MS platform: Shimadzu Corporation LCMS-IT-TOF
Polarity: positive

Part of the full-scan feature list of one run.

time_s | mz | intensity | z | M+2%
29 | 303.025 | 1.5e6 | - | -
29 | 304.025 | 5.6e5 | - | -
29 | 305.024 | 5.3e5 | - | -
30 | 223.988 | 3.1e6 | - | -
30 | 224.990 | 9.8e5 | - | -
36 | 201.933 | 8.8e5 | - | -
38 | 381.077 | 1.6e6 | - | -
38 | 258.112 | 1.1e6 | - | -
38 | 289.149 | 7.2e5 | - | -
39 | 269.125 | 1.1e7 | - | -
40 | 263.147 | 1.5e7 | - | -
40 | 227.126 | 7.1e6 | - | -
41 | 491.082 | 4.1e5 | - | -
42 | 203.151 | 6.3e6 | - | -
42 | 453.122 | 2.3e6 | 1 | -
42 | 144.103 | 2.1e6 | - | -
42 | 705.185 | 8.2e5 | 1 | 14
42 | 365.099 | 5.0e5 | - | -
42 | 689.209 | 3.7e5 | - | -
44 | 543.132 | 1.8e6 | 1 | 11
44 | 527.158 | 1.0e6 | 1 | -
45 | 391.024 | 1.5e6 | - | -
45 | 375.052 | 3.9e5 | - | -
47 | 259.093 | 1.4e7 | 1 | 2
47 | 229.119 | 3.1e6 | - | -
47 | 259.466 | 4.8e5 | - | -
48 | 248.115 | 3.1e6 | - | -
48 | 231.170 | 1.2e6 | - | -
48 | 318.130 | 5.6e5 | - | -
51 | 255.098 | 8.3e5 | - | -
51 | 370.131 | 4.3e5 | - | -
52 | 189.086 | 2.0e6 | - | -
52 | 211.068 | 4.2e5 | - | -
55 | 212.103 | 7.0e6 | - | -
55 | 194.092 | 5.0e5 | - | -
55 | 166.097 | 4.8e5 | - | -
57 | 215.016 | 2.2e6 | - | -
57 | 230.991 | 1.6e6 | - | -
57 | 210.059 | 9.2e5 | - | -
57 | 438.977 | 7.9e5 | - | -
